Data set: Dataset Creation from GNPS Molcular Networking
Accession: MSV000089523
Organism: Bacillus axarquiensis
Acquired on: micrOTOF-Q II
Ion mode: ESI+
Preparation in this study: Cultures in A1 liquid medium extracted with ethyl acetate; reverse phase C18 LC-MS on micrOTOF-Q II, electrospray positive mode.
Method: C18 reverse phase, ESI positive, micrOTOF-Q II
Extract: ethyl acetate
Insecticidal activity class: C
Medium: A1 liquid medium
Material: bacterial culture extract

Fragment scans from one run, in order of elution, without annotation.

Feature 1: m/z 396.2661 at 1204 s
91.050 (27) 92.055 (17) 95.080 (29)
102.052 (75) 105.067 (46) 107.079 (23)
109.067 (21) 109.095 (16) 119.084 (23)
120.063 (98) 259.205 (29) 277.216 (35)
298.204 (14) 332.260 (26) 360.242 (14)
361.243 (13) 378.261 (100) 379.276 (33)

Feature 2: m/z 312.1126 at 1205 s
91.051 (10) 92.050 (2) 105.063 (2)
109.100 (2) 111.032 (2) 121.103 (3)
123.080 (2) 140.047 (16) 141.057 (2)
146.064 (2) 167.059 (9) 265.185 (4)
267.172 (3) 275.174 (3) 276.187 (3)
283.144 (3) 294.254 (2) 312.110 (100)

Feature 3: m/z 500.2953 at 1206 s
95.080 (18) 105.063 (18) 109.099 (15)
273.077 (60) 274.059 (18) 283.172 (22)
290.093 (34) 297.243 (34) 325.244 (100)
325.349 (19) 327.290 (18) 437.265 (29)
453.197 (17) 463.274 (13) 468.290 (13)
483.260 (41) 498.266 (24) 500.300 (76)

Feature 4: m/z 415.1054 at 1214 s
94.058 (49) 95.080 (62) 96.079 (73)
99.077 (48) 117.086 (47) 121.100 (46)
271.201 (46) 276.110 (47) 296.297 (59)
302.098 (66) 331.214 (51) 338.266 (56)
360.326 (58) 378.249 (56) 380.318 (100)
395.287 (46) 397.311 (48) 413.289 (74)

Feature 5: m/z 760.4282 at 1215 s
97.027 (5) 109.027 (7) 109.100 (5)
127.042 (3) 316.130 (3) 317.268 (3)
337.229 (3) 339.255 (5) 365.263 (5)
383.277 (23) 384.284 (10) 391.190 (3)
401.290 (100) 402.291 (25) 403.297 (5)
461.259 (3) 563.323 (3) 564.330 (2)

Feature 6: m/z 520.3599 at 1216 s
136.074 (24) 270.071 (39) 271.072 (15)
288.087 (100) 289.075 (15) 293.198 (25)
294.213 (18) 321.247 (14) 344.069 (47)
351.259 (14) 386.125 (20) 404.140 (25)
464.281 (26) 465.324 (20) 481.300 (15)
484.338 (90) 485.330 (27) 503.298 (24)

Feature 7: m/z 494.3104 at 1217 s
104.108 (28) 105.066 (23) 125.011 (15)
130.044 (22) 166.017 (14) 204.145 (14)
315.242 (18) 324.258 (22) 354.258 (15)
362.232 (16) 411.273 (27) 414.300 (100)
415.299 (27) 425.318 (16) 439.349 (14)
457.323 (15) 476.320 (17) 492.353 (14)

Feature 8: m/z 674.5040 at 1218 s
115.080 (4) 117.087 (9) 120.071 (4)
175.135 (4) 291.208 (19) 309.221 (5)
349.253 (15) 350.258 (5) 367.259 (5)
407.303 (15) 445.292 (5) 483.358 (6)
657.473 (52) 658.473 (27) 659.478 (5)
672.309 (4) 672.474 (4) 674.504 (100)

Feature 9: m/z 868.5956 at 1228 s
102.050 (4) 311.261 (4) 384.272 (4)
402.326 (4) 405.297 (5) 413.315 (4)
424.304 (4) 425.318 (4) 445.287 (59)
446.291 (100) 447.290 (69) 448.305 (16)
449.208 (5) 451.242 (3) 453.162 (3)
465.284 (4) 471.261 (5) 534.094 (4)

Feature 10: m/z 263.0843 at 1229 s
111.043 (2) 113.034 (14) 115.053 (5)
116.048 (2) 127.035 (1) 130.065 (2)
138.027 (1) 139.938 (1) 140.049 (100)
141.053 (16) 142.048 (2) 147.118 (1)
158.066 (2) 166.053 (2) 167.058 (20)
169.069 (3) 185.073 (8) 186.072 (2)

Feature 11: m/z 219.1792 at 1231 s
47.015 (8) 91.051 (96) 96.077 (43)
105.077 (60) 106.056 (30) 107.083 (70)
115.054 (38) 119.076 (100) 120.013 (16)
129.078 (18) 130.062 (36) 130.925 (7)
132.039 (28) 133.101 (81) 145.014 (29)
161.135 (37) 162.127 (38)

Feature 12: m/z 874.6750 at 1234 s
296.219 (38) 322.225 (35) 325.149 (35)
362.170 (44) 371.268 (35) 382.262 (35)
405.297 (35) 418.246 (35) 440.331 (78)
442.310 (60) 452.332 (42) 453.305 (35)
455.306 (100) 457.326 (43) 460.335 (38)
499.974 (43) 639.645 (36) 859.670 (53)

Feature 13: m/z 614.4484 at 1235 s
119.081 (11) 121.062 (10) 259.193 (14)
277.173 (68) 278.201 (10) 281.215 (25)
284.245 (11) 301.250 (12) 305.129 (12)
338.163 (10) 349.257 (10) 359.252 (34)
385.352 (19) 561.367 (9) 597.404 (22)
612.309 (21) 612.479 (17) 614.445 (100)

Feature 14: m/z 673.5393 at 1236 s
117.094 (25) 283.240 (100) 284.243 (14)
291.222 (24) 292.223 (12) 301.250 (89)
302.261 (16) 309.224 (8) 335.215 (30)
336.231 (9) 349.256 (16) 383.325 (9)
398.282 (9) 407.288 (27) 408.298 (11)
657.473 (59) 658.501 (11) 659.470 (13)

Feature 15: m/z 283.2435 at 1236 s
91.052 (31) 94.068 (40) 95.082 (24)
105.066 (100) 106.065 (41) 111.008 (14)
111.074 (17) 119.073 (81) 124.127 (27)
125.068 (34) 128.058 (29) 129.064 (59)
131.098 (27) 138.082 (27) 281.093 (33)

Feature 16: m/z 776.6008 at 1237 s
283.230 (44) 319.244 (33) 359.258 (41)
369.272 (98) 370.277 (57) 379.283 (28)
387.287 (97) 405.298 (35) 422.265 (23)
423.306 (47) 424.312 (23) 439.316 (25)
440.339 (100) 441.331 (53) 442.343 (35)
742.547 (23) 760.546 (24) 776.595 (28)

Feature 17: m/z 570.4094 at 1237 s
103.052 (5) 105.061 (4) 107.082 (6)
109.101 (5) 121.064 (48) 122.067 (4)
321.258 (5) 339.269 (19) 342.119 (5)
414.291 (7) 534.357 (100) 535.367 (30)
536.360 (5) 551.237 (4) 552.362 (13)
553.359 (12) 555.394 (3) 568.292 (4)

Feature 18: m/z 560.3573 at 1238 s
91.054 (2) 95.081 (3) 105.074 (4)
107.084 (5) 119.077 (4) 337.244 (5)
354.955 (2) 355.263 (100) 356.264 (27)
357.266 (5) 362.276 (2) 373.273 (26)
374.280 (7) 375.266 (2) 507.317 (2)
508.306 (2) 558.309 (2) 560.352 (10)

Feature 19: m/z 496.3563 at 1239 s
105.068 (4) 130.041 (6) 259.164 (7)
291.208 (3) 295.218 (3) 319.240 (6)
320.247 (5) 337.253 (22) 338.260 (9)
355.262 (9) 425.305 (100) 426.304 (33)
427.309 (7) 443.316 (59) 444.319 (9)
445.312 (4) 461.317 (3) 494.285 (6)

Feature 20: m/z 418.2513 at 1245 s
105.069 (21) 120.079 (12) 270.070 (11)
270.269 (13) 299.185 (17) 302.098 (100)
303.162 (13) 314.875 (10) 323.277 (11)
328.304 (11) 338.272 (10) 356.244 (23)
381.317 (13) 385.264 (11) 398.372 (13)
400.263 (15) 401.229 (11) 416.310 (14)

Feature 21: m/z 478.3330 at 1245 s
104.067 (11) 285.147 (15) 321.261 (16)
322.248 (8) 329.194 (8) 339.264 (28)
340.277 (8) 348.179 (8) 390.192 (16)
405.224 (12) 409.310 (13) 414.290 (10)
434.253 (74) 435.258 (11) 442.330 (100)
443.339 (25) 444.356 (16) 476.317 (10)

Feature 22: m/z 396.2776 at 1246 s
95.078 (6) 102.051 (11) 105.067 (9)
107.076 (12) 109.071 (5) 120.066 (20)
259.195 (5) 272.156 (14) 277.215 (44)
278.223 (19) 279.233 (7) 350.260 (5)
378.263 (100) 379.102 (5) 379.268 (29)
380.278 (17) 381.167 (6) 381.302 (7)

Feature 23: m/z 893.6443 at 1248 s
120.067 (65) 362.269 (19) 384.303 (100)
385.310 (56) 386.293 (25) 402.322 (92)
403.327 (76) 404.337 (26) 414.298 (66)
415.301 (93) 424.305 (30) 474.306 (24)
475.320 (78) 476.301 (25) 492.318 (44)
493.335 (64) 494.333 (39) 495.308 (65)

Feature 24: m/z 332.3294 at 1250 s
91.050 (13) 92.053 (1) 332.331 (100)

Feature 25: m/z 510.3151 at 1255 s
102.055 (4) 105.074 (3) 107.090 (3)
109.100 (6) 114.084 (10) 118.093 (3)
299.257 (100) 300.265 (20) 301.260 (3)
341.303 (15) 372.250 (3) 373.177 (2)
414.297 (24) 415.299 (10) 421.263 (4)
473.307 (3) 474.324 (3) 508.310 (6)

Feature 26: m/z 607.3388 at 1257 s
107.082 (3) 284.329 (3) 314.083 (3)
335.227 (5) 339.259 (3) 355.258 (5)
395.250 (8) 396.250 (5) 452.269 (7)
470.287 (39) 471.298 (14) 472.332 (3)
473.263 (3) 510.364 (3) 569.312 (3)
572.406 (4) 604.305 (3) 607.341 (100)

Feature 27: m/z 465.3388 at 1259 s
105.065 (78) 106.066 (64) 115.073 (50)
117.082 (34) 123.078 (34) 155.089 (40)
293.208 (66) 305.099 (36) 324.247 (65)
395.304 (100) 396.281 (37) 412.270 (47)
431.243 (37) 436.238 (37) 447.271 (37)
449.273 (34) 463.167 (34) 463.352 (35)

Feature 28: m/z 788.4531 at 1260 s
97.034 (47) 142.938 (48) 270.211 (48)
314.179 (46) 321.100 (47) 323.196 (85)
348.260 (49) 349.127 (100) 384.324 (48)
396.215 (54) 411.251 (51) 434.356 (48)
447.333 (94) 452.324 (52) 485.208 (47)
530.176 (62) 603.256 (54) 612.261 (56)

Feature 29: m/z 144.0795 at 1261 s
99.099 (5) 111.938 (11) 112.017 (100)
112.941 (10) 113.033 (58) 144.078 (25)

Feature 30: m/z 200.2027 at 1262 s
107.079 (47) 128.050 (48) 129.066 (100)
134.096 (47)

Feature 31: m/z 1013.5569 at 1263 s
120.076 (12) 318.147 (9) 336.160 (13)
337.149 (10) 390.250 (8) 403.231 (14)
404.226 (9) 431.222 (20) 465.212 (16)
568.313 (10) 578.298 (14) 579.339 (7)
596.301 (100) 597.309 (57) 598.307 (12)
606.323 (8) 689.398 (6) 1013.564 (49)

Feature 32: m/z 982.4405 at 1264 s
121.070 (80) 295.137 (41) 425.290 (39)
431.204 (39) 475.312 (53) 505.398 (42)
517.218 (100) 520.904 (40) 529.324 (38)
530.341 (42) 535.272 (45) 536.254 (58)
547.292 (39) 566.337 (41) 582.300 (66)
691.316 (43) 797.314 (46) 982.446 (89)

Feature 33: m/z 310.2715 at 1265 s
96.088 (48) 105.071 (100) 107.082 (38)
109.086 (38) 117.069 (37) 121.077 (42)
123.118 (45) 129.066 (34) 139.117 (49)
153.085 (40) 249.253 (44) 259.215 (34)
276.199 (39) 277.013 (35) 284.083 (40)
284.167 (39) 293.214 (70) 295.207 (35)

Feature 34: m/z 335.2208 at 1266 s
89.050 (4) 95.084 (5) 103.056 (4)
105.070 (5) 105.115 (4) 114.107 (4)
120.081 (3) 131.056 (3) 149.011 (4)
253.827 (3) 262.194 (4) 275.185 (3)
276.127 (3) 277.204 (3) 287.124 (3)
319.262 (10) 333.329 (19) 335.217 (100)

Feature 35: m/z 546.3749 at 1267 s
91.050 (4) 103.051 (16) 105.070 (5)
109.094 (5) 119.091 (4) 121.063 (75)
122.063 (14) 275.198 (5) 293.207 (5)
298.142 (4) 353.244 (4) 475.317 (100)
476.332 (31) 477.323 (9) 493.327 (74)
494.334 (35) 495.336 (5) 544.353 (4)

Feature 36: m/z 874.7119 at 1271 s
365.315 (40) 366.323 (42) 367.299 (70)
368.302 (78) 383.333 (16) 384.336 (44)
385.310 (55) 386.311 (31) 387.316 (19)
438.357 (100) 439.360 (52) 440.377 (25)
441.344 (18) 443.311 (26) 454.385 (29)
858.701 (50) 859.701 (48) 860.698 (28)

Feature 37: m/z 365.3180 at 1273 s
91.047 (39) 99.026 (35) 105.069 (86)
106.067 (38) 115.050 (69) 116.061 (51)
121.106 (44) 135.079 (33) 143.090 (44)
255.232 (36) 281.204 (44) 297.247 (38)
299.229 (35) 307.180 (40) 311.270 (41)
349.287 (100) 350.278 (41) 363.211 (44)

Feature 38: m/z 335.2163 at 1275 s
107.045 (3) 109.095 (3) 117.061 (3)
131.087 (3) 140.146 (4) 271.205 (3)
274.180 (3) 275.272 (3) 293.140 (3)
299.278 (3) 306.117 (3) 316.245 (4)
319.234 (4) 319.285 (4) 321.241 (4)
333.200 (15) 333.325 (6) 335.218 (100)

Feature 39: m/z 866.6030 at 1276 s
314.232 (69) 321.165 (71) 349.151 (63)
359.139 (66) 379.292 (73) 383.359 (82)
411.288 (66) 433.372 (69) 437.293 (71)
459.335 (90) 471.707 (69) 510.252 (65)
516.797 (69) 544.134 (79) 551.343 (81)
791.113 (68) 850.587 (100) 862.832 (65)

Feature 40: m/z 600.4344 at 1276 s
101.058 (100) 102.057 (15) 107.052 (14)
286.019 (10) 299.257 (82) 300.264 (17)
304.089 (35) 333.227 (8) 344.182 (7)
353.260 (10) 381.326 (8) 383.326 (9)
414.299 (66) 415.297 (13) 566.336 (10)
581.339 (10) 583.408 (11) 598.510 (11)

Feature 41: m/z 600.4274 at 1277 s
100.071 (9) 101.056 (68) 107.053 (9)
108.048 (8) 265.230 (7) 299.261 (100)
300.258 (28) 304.094 (23) 343.176 (7)
353.268 (7) 388.232 (10) 409.260 (7)
412.289 (20) 414.298 (49) 415.303 (21)
583.393 (8) 585.382 (11) 597.552 (8)

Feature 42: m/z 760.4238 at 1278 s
97.023 (5) 109.097 (4) 307.270 (5)
339.254 (3) 365.273 (3) 366.268 (4)
383.285 (14) 384.286 (6) 390.257 (3)
401.287 (100) 402.294 (36) 403.287 (4)
405.253 (3) 437.285 (3) 443.313 (3)
444.302 (4) 564.415 (3) 723.404 (3)

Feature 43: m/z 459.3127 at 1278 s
103.049 (53) 310.128 (44) 313.061 (52)
314.106 (65) 316.668 (45) 319.150 (45)
328.209 (100) 329.219 (45) 345.233 (47)
349.792 (52) 364.279 (47) 395.341 (52)
403.242 (58) 412.301 (48) 414.254 (47)
424.315 (56) 431.455 (48) 457.324 (75)

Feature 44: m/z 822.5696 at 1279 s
130.049 (49) 304.238 (37) 312.160 (35)
347.163 (43) 384.303 (69) 388.210 (38)
403.300 (54) 422.290 (57) 424.300 (74)
430.251 (42) 508.183 (38) 510.149 (42)
515.107 (55) 525.301 (47) 576.547 (35)
584.021 (38) 805.585 (60) 806.541 (100)

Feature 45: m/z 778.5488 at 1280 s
101.065 (4) 133.091 (4) 277.169 (4)
344.356 (3) 353.227 (4) 378.275 (6)
380.342 (5) 392.312 (5) 393.245 (3)
411.292 (4) 433.203 (3) 450.351 (3)
464.304 (3) 676.444 (4) 700.477 (3)
761.523 (23) 762.550 (17) 778.546 (100)

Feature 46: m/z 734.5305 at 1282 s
118.089 (4) 303.261 (3) 327.187 (3)
335.218 (5) 384.296 (5) 394.273 (3)
420.274 (4) 421.285 (4) 423.219 (5)
424.297 (12) 425.202 (3) 425.312 (6)
547.322 (5) 715.524 (6) 717.488 (24)
718.515 (9) 732.549 (15) 734.521 (100)

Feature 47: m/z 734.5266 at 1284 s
265.153 (2) 295.839 (1) 303.258 (2)
333.187 (1) 349.252 (2) 371.243 (2)
397.244 (2) 409.309 (1) 416.262 (1)
424.313 (2) 438.172 (1) 529.208 (1)
717.499 (18) 718.483 (10) 718.663 (1)
732.261 (3) 732.523 (6) 734.523 (100)

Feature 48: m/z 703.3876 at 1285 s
270.070 (18) 297.229 (45) 298.219 (25)
299.264 (18) 307.253 (9) 308.270 (9)
317.256 (9) 364.167 (11) 385.200 (10)
395.193 (9) 404.221 (10) 407.175 (100)
408.172 (27) 455.300 (13) 463.161 (12)
518.262 (11) 687.332 (10) 701.318 (10)

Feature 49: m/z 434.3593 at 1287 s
91.048 (6) 122.086 (1) 151.131 (1)
260.996 (1) 298.304 (20) 299.310 (4)
304.891 (1) 309.217 (1) 316.175 (1)
322.260 (1) 339.268 (2) 356.299 (2)
383.295 (1) 384.292 (2) 417.222 (1)
432.119 (1) 432.256 (2) 434.360 (100)

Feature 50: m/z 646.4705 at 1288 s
108.046 (4) 130.043 (7) 133.090 (5)
303.245 (6) 333.203 (6) 335.214 (8)
354.249 (7) 371.223 (7) 459.281 (6)
497.201 (14) 609.459 (4) 629.446 (67)
629.650 (7) 630.442 (13) 631.441 (7)
643.390 (6) 644.534 (4) 646.475 (100)

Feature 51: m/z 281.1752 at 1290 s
91.047 (100) 92.058 (13) 95.092 (12)
96.042 (5) 99.044 (2) 101.995 (5)
103.055 (13) 103.971 (13) 105.072 (24)
108.031 (12) 109.103 (13) 117.045 (9)
123.113 (11) 144.023 (7) 163.141 (8)
255.132 (12) 279.101 (14) 279.268 (10)

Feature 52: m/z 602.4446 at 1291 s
117.085 (10) 133.086 (11) 259.225 (9)
299.251 (12) 333.199 (5) 353.213 (12)
355.264 (5) 415.247 (11) 427.292 (5)
459.288 (17) 461.262 (5) 563.356 (7)
564.406 (8) 566.380 (6) 585.422 (77)
586.266 (7) 586.427 (37) 602.446 (100)

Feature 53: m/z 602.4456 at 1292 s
101.052 (4) 133.086 (10) 283.168 (6)
299.262 (5) 304.085 (4) 309.187 (9)
327.196 (4) 333.207 (4) 355.264 (5)
409.315 (6) 453.339 (4) 459.275 (25)
541.373 (8) 585.414 (100) 586.416 (24)
587.424 (10) 600.465 (6) 602.441 (91)

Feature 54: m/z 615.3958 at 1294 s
295.250 (11) 319.245 (20) 329.170 (9)
337.244 (9) 355.259 (11) 426.300 (100)
427.305 (35) 428.310 (13) 444.313 (33)
445.314 (9) 462.329 (26) 550.348 (15)
562.355 (17) 563.361 (13) 578.323 (9)
580.357 (8) 581.365 (12) 598.380 (17)

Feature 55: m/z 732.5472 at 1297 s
117.087 (10) 291.220 (9) 307.268 (8)
309.247 (4) 349.259 (12) 378.302 (10)
407.297 (9) 408.304 (4) 422.294 (5)
423.294 (6) 424.299 (9) 440.277 (5)
441.259 (4) 465.347 (5) 523.384 (5)
715.511 (22) 716.537 (9) 732.548 (100)

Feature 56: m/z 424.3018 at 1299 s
91.048 (2) 105.068 (7) 107.083 (3)
355.264 (4) 357.270 (6) 358.280 (3)
360.281 (3) 362.298 (7) 363.310 (2)
369.281 (10) 370.279 (10) 381.113 (4)
387.286 (3) 389.318 (5) 406.282 (8)
408.343 (7) 422.289 (29) 424.299 (100)

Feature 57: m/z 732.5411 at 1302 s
270.032 (3) 291.218 (10) 292.213 (3)
307.265 (10) 308.282 (3) 349.261 (4)
376.282 (13) 377.278 (3) 378.288 (4)
407.307 (5) 422.289 (4) 424.305 (3)
465.351 (3) 523.372 (4) 657.461 (2)
715.516 (20) 716.524 (10) 732.547 (100)

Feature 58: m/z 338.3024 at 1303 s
98.094 (28) 107.094 (20) 113.050 (34)
117.088 (28) 119.082 (27) 124.075 (20)
133.082 (40) 134.127 (19) 145.097 (19)
278.165 (21) 287.157 (19) 305.240 (22)
310.142 (21) 318.239 (20) 319.134 (33)
320.270 (25) 321.266 (100) 325.161 (24)

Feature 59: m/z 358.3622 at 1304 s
106.084 (1) 322.311 (3) 323.295 (1)
324.311 (1) 325.339 (2) 326.320 (1)
338.302 (1) 339.336 (1) 340.323 (13)
341.323 (4) 342.325 (1) 356.365 (2)
358.366 (100)

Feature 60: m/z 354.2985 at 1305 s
95.085 (2) 105.060 (3) 107.082 (2)
115.052 (2) 117.076 (2) 141.089 (2)
261.040 (2) 280.231 (2) 296.181 (2)
324.325 (100) 324.812 (2) 325.333 (19)
335.269 (5) 336.290 (42) 337.286 (8)
338.332 (24) 339.344 (6) 340.083 (2)

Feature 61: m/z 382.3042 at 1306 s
91.049 (7) 107.069 (7) 133.097 (9)
138.126 (6) 239.139 (6) 263.284 (6)
277.225 (11) 292.086 (10) 306.287 (6)
321.259 (6) 322.272 (8) 337.057 (8)
349.225 (7) 363.277 (6) 364.291 (6)
365.288 (100) 366.295 (45) 380.307 (94)

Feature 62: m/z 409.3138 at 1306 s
95.009 (56) 98.057 (48) 105.067 (93)
112.038 (51) 122.072 (60) 329.153 (57)
334.964 (50) 345.258 (57) 348.285 (89)
354.307 (45) 355.254 (100) 365.224 (63)
366.258 (50) 382.295 (59) 384.188 (46)
390.269 (71) 391.240 (84) 407.355 (45)

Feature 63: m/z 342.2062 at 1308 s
91.052 (17) 95.080 (6) 98.000 (18)
99.021 (29) 126.038 (100) 127.045 (6)
277.213 (16) 291.230 (13) 307.248 (6)
308.294 (6) 315.193 (6) 324.202 (78)
325.200 (18) 326.198 (10) 326.306 (14)
340.203 (6) 340.303 (6) 342.202 (32)

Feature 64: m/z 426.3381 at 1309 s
111.136 (14) 115.073 (15) 133.084 (27)
152.106 (16) 277.086 (14) 277.216 (13)
283.176 (100) 284.178 (27) 287.086 (17)
291.066 (15) 300.083 (14) 301.204 (22)
355.279 (21) 373.280 (16) 409.320 (31)
410.300 (42) 424.301 (90) 426.341 (16)

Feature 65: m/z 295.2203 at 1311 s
91.051 (32) 94.067 (20) 95.082 (54)
96.049 (21) 105.065 (17) 108.102 (17)
109.097 (28) 111.078 (22) 117.065 (21)
121.102 (17) 131.094 (17) 135.085 (26)
139.107 (17) 156.085 (24) 275.191 (26)
277.220 (64) 279.237 (28) 295.225 (100)

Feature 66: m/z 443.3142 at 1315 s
100.076 (11) 105.066 (11) 113.059 (11)
263.036 (11) 268.224 (11) 288.079 (10)
335.231 (18) 341.321 (43) 359.246 (10)
371.259 (15) 396.279 (13) 397.215 (11)
406.298 (10) 426.365 (12) 427.285 (17)
440.420 (18) 441.409 (100) 443.312 (31)

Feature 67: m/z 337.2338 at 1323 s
105.079 (5) 106.072 (4) 107.075 (3)
110.062 (5) 118.089 (4) 121.082 (3)
158.074 (3) 263.246 (4) 304.336 (2)
305.047 (3) 306.125 (3) 308.157 (3)
319.106 (3) 319.274 (12) 319.384 (3)
335.229 (5) 335.331 (4) 337.234 (100)

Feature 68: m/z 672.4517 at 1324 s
99.034 (3) 103.072 (2) 109.024 (3)
109.095 (3) 127.037 (2) 313.120 (2)
313.274 (41) 314.283 (9) 326.110 (2)
331.150 (2) 331.285 (100) 332.289 (26)
359.236 (2) 389.294 (2) 423.278 (2)
459.280 (2) 656.460 (2) 657.475 (2)

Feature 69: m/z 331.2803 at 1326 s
95.084 (15) 105.060 (10) 107.084 (21)
108.086 (16) 109.095 (30) 132.103 (9)
174.097 (10) 261.230 (9) 265.219 (11)
269.137 (11) 279.230 (100) 280.246 (17)
295.223 (10) 297.239 (13) 311.303 (10)
313.265 (14) 315.194 (16) 329.231 (18)

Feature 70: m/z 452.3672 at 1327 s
95.077 (6) 105.063 (8) 107.077 (7)
109.098 (18) 119.084 (6) 121.100 (7)
145.103 (6) 309.227 (6) 313.265 (12)
317.201 (10) 363.302 (25) 381.315 (100)
382.316 (27) 383.301 (12) 399.321 (46)
400.331 (10) 417.327 (10) 450.308 (7)

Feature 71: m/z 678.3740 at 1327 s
309.102 (9) 313.176 (9) 337.243 (13)
354.291 (12) 366.251 (11) 369.181 (12)
381.178 (10) 395.298 (14) 432.270 (12)
451.292 (9) 489.245 (9) 537.485 (11)
558.232 (8) 663.430 (8) 664.463 (10)
675.371 (10) 676.411 (15) 678.380 (100)

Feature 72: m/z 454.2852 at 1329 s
95.076 (3) 128.059 (6) 279.225 (3)
282.277 (14) 285.182 (5) 313.273 (100)
314.278 (21) 315.270 (6) 363.303 (5)
381.312 (26) 382.315 (10) 383.310 (6)
393.246 (6) 399.321 (16) 400.312 (14)
436.273 (3) 437.334 (4) 452.309 (4)

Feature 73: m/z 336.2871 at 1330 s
93.064 (46) 97.962 (41) 103.047 (46)
104.052 (41) 107.075 (51) 109.123 (100)
110.074 (53) 113.089 (53) 120.040 (36)
121.059 (44) 124.053 (59) 148.075 (35)
261.117 (43) 262.103 (45) 303.070 (52)
314.220 (35) 317.209 (69) 320.139 (50)

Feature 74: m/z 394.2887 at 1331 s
91.049 (3) 120.094 (3) 254.191 (3)
259.100 (4) 275.180 (3) 286.109 (3)
290.157 (3) 295.199 (4) 296.210 (3)
311.061 (3) 315.131 (3) 321.173 (3)
323.241 (4) 335.210 (3) 344.713 (3)
377.315 (9) 378.279 (5) 394.292 (100)
